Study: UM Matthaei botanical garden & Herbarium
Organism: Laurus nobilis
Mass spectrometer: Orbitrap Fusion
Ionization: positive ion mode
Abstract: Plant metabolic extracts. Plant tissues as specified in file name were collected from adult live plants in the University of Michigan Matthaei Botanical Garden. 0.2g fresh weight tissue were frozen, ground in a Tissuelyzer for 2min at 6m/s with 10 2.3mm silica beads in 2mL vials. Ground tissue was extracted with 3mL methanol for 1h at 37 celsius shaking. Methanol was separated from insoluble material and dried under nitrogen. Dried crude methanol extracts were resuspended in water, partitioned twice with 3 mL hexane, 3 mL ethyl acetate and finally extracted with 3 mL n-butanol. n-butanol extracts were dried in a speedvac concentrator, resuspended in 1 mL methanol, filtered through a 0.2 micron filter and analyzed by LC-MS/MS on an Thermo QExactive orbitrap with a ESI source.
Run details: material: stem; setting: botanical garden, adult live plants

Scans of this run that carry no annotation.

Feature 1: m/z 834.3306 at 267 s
mz,intensity
312.1223,23
295.0959,100
265.0853,16

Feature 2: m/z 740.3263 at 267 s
mz,intensity
312.1224,27
295.0959,100
265.0853,13

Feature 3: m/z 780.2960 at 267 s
mz,intensity
312.1224,26
296.0972,1
295.0959,100
265.0851,16

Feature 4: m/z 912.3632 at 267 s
mz,intensity
312.1223,25
295.0958,100
265.0854,14

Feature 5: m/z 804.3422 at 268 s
mz,intensity
312.1223,32
295.0959,100
265.0853,13

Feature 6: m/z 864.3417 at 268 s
mz,intensity
683.7676,1
532.9485,2
325.0573,1
312.1226,24
295.0959,100
289.8419,1
287.0522,1
265.0858,12
169.8882,1
88.0934,1

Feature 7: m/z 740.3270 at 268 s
mz,intensity
312.1223,32
295.0959,100
265.0853,14

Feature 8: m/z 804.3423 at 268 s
mz,intensity
312.1223,34
295.0960,100
265.0852,11

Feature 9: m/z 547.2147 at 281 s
mz,intensity
547.2124,100
531.1943,7
463.3376,7
347.7673,9
332.1947,17
286.1875,14
197.1347,6
196.1897,6
127.0254,7
72.9435,6
54.9761,5

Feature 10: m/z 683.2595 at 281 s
mz,intensity
342.1329,100
325.1302,2
324.1230,3
311.0906,4
295.0958,83
282.0881,28
281.0803,9
265.0853,11

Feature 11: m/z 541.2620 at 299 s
mz,intensity
541.2625,100
523.2465,4
479.2615,14
397.2159,4
376.9143,4
367.1035,4
335.0947,9
239.2475,3
208.7856,3
158.0670,4
96.8955,3

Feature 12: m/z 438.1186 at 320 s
mz,intensity
438.1195,6
406.0914,100
388.0834,3
315.1338,2
268.0596,20
240.0655,5
218.8102,2
139.0389,7
115.0675,2
107.0876,2

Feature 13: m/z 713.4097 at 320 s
mz,intensity
713.4090,100
502.2295,9
337.2325,13
337.1925,21
187.1351,9

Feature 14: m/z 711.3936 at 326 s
mz,intensity
711.3902,100
347.1833,16
337.2502,10
337.2135,16
337.1784,8
309.3062,6
296.1735,6
129.0219,6

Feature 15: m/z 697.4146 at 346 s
mz,intensity
697.4149,100
640.7805,8
337.2605,30
337.2197,9
150.0160,7
71.9053,7

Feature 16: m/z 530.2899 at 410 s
mz,intensity
312.1223,13
310.1065,10
295.0960,10
219.1739,100

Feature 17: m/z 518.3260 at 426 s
mz,intensity
518.3252,12
337.3519,3
337.2792,4
337.2432,4
300.1588,40
298.1443,5
219.1739,100
217.1374,2
111.9060,2
104.1073,3
99.9916,2

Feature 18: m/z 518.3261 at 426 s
mz,intensity
518.3293,13
459.2498,6
358.9628,6
337.3224,8
337.2554,17
337.2201,7
300.1582,41
298.1421,6
245.8509,6
219.1940,8
219.1740,100
74.9252,5

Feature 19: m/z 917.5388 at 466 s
mz,intensity
899.5311,21
889.5544,5
745.6437,6
639.2427,100
621.2330,45
620.2243,8
611.2516,12
595.2560,20
579.2178,31
561.2109,12
552.2346,52
551.2288,27
535.2333,16
517.2228,29

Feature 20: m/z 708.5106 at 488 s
mz,intensity
663.4528,46
607.3899,82
551.3273,90
495.2647,100
474.3784,3
439.2026,12
337.2067,2
305.8885,2
260.0308,2
236.1474,2

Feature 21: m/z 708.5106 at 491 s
mz,intensity
663.4521,54
607.3901,80
591.0154,2
551.3276,100
496.1876,2
495.2646,91
439.2031,13
337.1417,2
300.9491,2
287.6818,2
236.1491,2
148.0239,2
89.0601,2
57.0706,2

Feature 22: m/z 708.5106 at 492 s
mz,intensity
666.8632,2
663.4520,50
607.3900,87
551.3270,100
495.2644,93
474.3801,2
472.3678,2
439.2027,12
383.1405,2
309.7201,2
69.0904,1
57.0706,2
50.0419,1

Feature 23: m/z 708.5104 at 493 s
mz,intensity
663.4520,56
607.4659,1
607.3899,90
551.3275,100
495.2650,88
439.2024,12
382.7050,2
236.1485,2
206.9033,1
94.9545,1
57.0705,2

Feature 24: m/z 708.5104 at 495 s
mz,intensity
690.1727,1
663.4518,47
607.3898,84
551.3273,100
528.4233,5
496.2699,1
495.2649,93
439.2033,11
301.7462,1
291.9885,1
154.0871,1
60.0451,1
57.0704,2

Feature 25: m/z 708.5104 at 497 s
mz,intensity
663.4523,49
607.3897,85
551.3272,100
495.2646,100
495.2022,2
488.8834,1
484.2674,1
439.2028,18
383.1423,2
379.3955,1
57.0706,2

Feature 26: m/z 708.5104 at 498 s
mz,intensity
663.4528,54
607.3903,92
553.3356,1
551.3273,99
495.2649,100
453.3510,1
439.2036,13
383.1404,1
302.9056,1
57.0705,3

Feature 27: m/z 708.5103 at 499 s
mz,intensity
680.8301,1
663.5662,2
663.4522,57
607.3897,84
587.5374,1
551.3275,100
495.2650,100
474.3781,1
439.2021,13
383.1388,1
178.9948,1
57.0705,2

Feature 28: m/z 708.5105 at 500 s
mz,intensity
663.5695,2
663.4523,50
607.3901,82
551.3273,100
495.2650,90
439.2026,13
57.0705,2

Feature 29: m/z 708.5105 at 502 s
mz,intensity
663.4523,55
607.3899,84
553.3350,1
551.3274,100
495.2648,98
439.2020,12
383.1445,1

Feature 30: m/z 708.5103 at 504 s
mz,intensity
663.4517,57
607.3897,85
551.3274,100
548.0699,1
495.2647,93
474.3773,1
454.0248,1
439.2037,13
383.1385,1
277.7541,1
184.0898,1
184.0726,1
57.0706,2

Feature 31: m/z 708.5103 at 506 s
mz,intensity
663.4523,53
607.4651,2
607.3904,95
551.3275,100
495.2650,95
439.2043,11
418.3363,2
401.2256,2
376.8339,2
353.3538,1
212.1191,2
156.0875,2
58.9026,1
57.0705,3

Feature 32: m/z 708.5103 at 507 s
mz,intensity
663.4526,63
607.3897,91
551.3273,100
495.2655,94
469.1923,5
439.2025,14
217.8655,5
207.8736,5
182.9284,4
167.9291,4
102.1207,4
57.0705,4
